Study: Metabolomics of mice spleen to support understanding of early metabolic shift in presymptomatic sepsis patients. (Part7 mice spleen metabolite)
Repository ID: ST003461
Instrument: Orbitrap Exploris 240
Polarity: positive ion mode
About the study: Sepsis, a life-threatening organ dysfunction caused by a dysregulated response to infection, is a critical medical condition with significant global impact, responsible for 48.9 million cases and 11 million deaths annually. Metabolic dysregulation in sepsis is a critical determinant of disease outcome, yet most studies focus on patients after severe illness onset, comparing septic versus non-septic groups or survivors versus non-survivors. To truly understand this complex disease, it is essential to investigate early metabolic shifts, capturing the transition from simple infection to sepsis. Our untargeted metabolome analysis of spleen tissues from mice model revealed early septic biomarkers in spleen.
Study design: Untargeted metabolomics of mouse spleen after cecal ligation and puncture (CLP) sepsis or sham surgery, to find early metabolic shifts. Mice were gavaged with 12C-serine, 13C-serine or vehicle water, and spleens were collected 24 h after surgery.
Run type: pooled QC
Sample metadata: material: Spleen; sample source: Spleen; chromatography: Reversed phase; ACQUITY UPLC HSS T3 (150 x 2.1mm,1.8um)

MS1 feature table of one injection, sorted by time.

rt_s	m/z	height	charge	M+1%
436	189.037	6.4e5	-	-
436	752.899	3.7e5	-	-
437	231.207	2.2e6	-	-
437	651.872	1.6e6	2	69
437	211.094	1.4e6	-	-
437	151.112	7.1e5	-	-
437	223.130	6.0e5	-	-
437	189.112	5.8e5	-	-
437	202.144	5.2e5	-	-
437	133.101	5.1e5	-	-
437	171.102	5.0e5	-	-
437	834.439	5.0e5	-	-
437	93.070	4.2e5	-	-
437	183.102	3.5e5	-	-
438	225.043	2.0e6	-	-
438	265.035	1.0e6	-	-
438	725.381	7.1e5	-	-
438	841.850	6.5e5	-	-
438	842.251	5.8e5	-	-
438	842.455	4.0e5	-	-
438	123.117	3.2e5	-	-
438	367.238	2.3e6	1	25
438	204.105	8.3e5	-	-
438	289.122	5.5e5	-	-
438	842.053	5.5e5	-	-
438	842.651	2.9e5	-	-
438	195.138	2.9e5	-	-
438	756.745	2.8e5	-	-
440	227.125	1.8e6	-	-
440	172.133	1.6e6	-	-
440	101.096	1.6e6	-	-
440	185.115	9.1e5	-	-
440	155.107	7.7e5	-	-
440	195.099	5.6e5	-	-
440	83.085	5.4e5	-	-
440	109.101	4.1e5	-	-
440	173.117	4.0e5	-	-
440	213.160	1.1e6	-	-
442	198.149	1.0e6	-	-
442	780.200	1.2e6	-	-
442	779.999	1.1e6	-	-
442	780.601	4.6e5	-	-
443	255.207	2.7e6	-	-
443	89.071	1.4e6	-	-
443	780.401	9.3e5	-	-
443	177.127	6.9e5	-	-
443	186.149	6.3e5	-	-
443	151.096	4.3e5	-	-
443	779.798	3.9e5	-	-
444	222.146	1.5e6	-	-
444	183.138	1.0e6	-	-
444	207.159	8.1e5	-	-
444	261.127	2.3e6	-	-
444	225.043	1.4e6	-	-
444	95.085	8.9e5	-	-
446	767.138	2.2e6	-	-
446	862.861	1.6e6	-	-
446	767.692	1.4e6	-	-
446	479.321	1.4e6	-	-
446	796.682	1.3e6	2	103
446	796.643	1.3e6	-	-
446	828.065	1.2e6	-	-
446	714.059	1.0e6	-	-
446	767.286	9.9e5	-	-
446	828.549	8.3e5	-	-
446	941.074	7.9e5	-	-
446	828.268	2.7e6	-	-
446	766.915	2.7e6	1	33
446	739.705	2.5e6	-	-
446	828.227	2.4e6	-	-
446	828.388	2.4e6	-	-
446	767.026	2.3e6	-	-
446	828.348	2.1e6	-	-
446	766.840	2.1e6	3	95
446	739.669	2.1e6	-	-
446	350.181	2.0e6	-	-
446	796.296	2.0e6	1	33
446	862.737	1.9e6	-	-
446	862.820	1.7e6	-	-
446	739.776	1.7e6	-	-
446	739.597	1.6e6	-	-
446	739.561	1.5e6	-	-
446	828.468	1.5e6	-	-
446	798.408	1.4e6	-	-
446	769.025	1.3e6	-	-
446	739.812	1.3e6	-	-
446	766.878	1.3e6	3	107
446	767.765	1.3e6	-	-
446	768.986	1.2e6	-	-
446	714.266	1.2e6	-	-
446	862.777	1.1e6	-	-
446	714.199	9.6e5	-	-
446	767.874	9.1e5	-	-
446	900.333	8.9e5	-	-
446	941.213	8.9e5	-	-
446	941.163	8.9e5	-	-
446	769.319	6.0e5	-	-
446	741.700	5.6e5	-	-
446	203.086	5.4e5	-	-
446	799.908	4.9e5	-	-
447	796.605	2.6e6	-	-
447	202.078	1.9e6	-	-
447	862.695	1.9e6	-	-
447	828.187	1.5e6	-	-
447	766.433	8.7e5	-	-
447	830.464	8.6e5	-	-
447	828.588	7.0e5	-	-
447	940.980	6.5e5	-	-
448	652.154	2.9e6	-	-
448	652.355	2.1e6	-	-
448	814.439	2.0e6	2	160
448	651.753	1.8e6	-	-
448	900.116	7.0e5	-	-
448	807.445	2.8e6	3	112
448	565.711	2.2e6	-	-
448	566.313	1.5e6	-	-
448	942.182	1.1e6	3	171
449	309.227	1.3e6	-	-
450	770.636	2.7e6	-	-
450	643.032	2.0e6	-	-
450	642.364	1.8e6	-	-
450	562.908	2.9e6	-	-
450	563.510	2.5e6	-	-
450	709.130	1.5e6	-	-
450	717.114	1.2e6	-	-
450	709.381	1.1e6	-	-
450	167.107	4.0e5	-	-
451	965.743	1.7e6	-	-
451	965.494	1.5e6	2	95
451	563.710	1.1e6	-	-
451	965.244	8.8e5	1	75
451	955.814	5.2e5	-	-
451	772.597	4.2e5	-	-
452	856.802	8.1e5	-	-
452	293.196	4.6e5	-	-
452	155.107	6.4e5	-	-
454	212.164	1.2e6	-	-
454	158.027	1.8e6	-	-
454	236.072	1.8e6	-	-
455	197.151	6.6e5	-	-
455	109.065	5.7e5	-	-
455	151.112	3.5e5	-	-
455	209.154	2.9e5	-	-
456	287.149	2.3e6	-	-
456	214.180	1.9e6	-	-
456	347.170	1.2e6	-	-
456	268.188	9.0e5	-	-
456	236.162	6.1e5	-	-
456	891.823	4.0e5	-	-
456	227.128	2.8e5	-	-
456	207.138	2.0e6	-	-
456	247.130	9.7e5	-	-
456	830.429	2.8e5	-	-
457	238.178	5.6e5	-	-
457	225.110	5.6e5	-	-
457	217.143	4.3e5	-	-
457	185.117	3.9e5	-	-
457	853.446	3.2e5	-	-
458	203.128	1.2e6	-	-
458	181.122	9.9e5	-	-
458	216.196	7.9e5	-	-
458	439.278	5.9e5	-	-
458	669.369	5.7e5	-	-
458	669.119	3.9e5	-	-
458	213.149	2.9e5	-	-
458	483.304	8.7e5	-	-
458	461.291	6.6e5	-	-
459	570.423	2.1e6	-	-
459	381.254	1.2e6	-	-
459	527.330	8.2e5	-	-
459	549.343	6.4e5	-	-
459	628.352	5.9e5	-	-
459	571.357	5.6e5	-	-
459	628.604	5.0e5	-	-
460	683.378	2.9e6	3	79
460	683.545	2.8e6	2	46
460	820.053	2.5e6	-	-
460	820.254	2.3e6	-	-
460	87.044	2.2e6	-	-
460	819.853	2.2e6	-	-
460	683.880	1.7e6	-	-
460	820.454	1.5e6	-	-
460	205.143	1.3e6	-	-
460	683.211	1.1e6	1	45
460	819.652	8.0e5	-	-
460	687.208	3.4e5	-	-
460	257.222	1.2e6	-	-
460	144.138	7.5e5	-	-
460	241.141	7.4e5	-	-
460	186.149	6.2e5	-	-
460	187.133	4.1e5	-	-
460	169.122	2.9e5	-	-
461	332.161	2.2e6	1	19
461	337.116	8.3e5	-	-
461	315.134	6.2e5	-	-
461	384.296	5.0e5	-	-
461	367.269	4.2e5	-	-
461	201.149	3.1e5	-	-
462	163.075	8.3e5	-	-
462	314.850	3.2e5	-	-
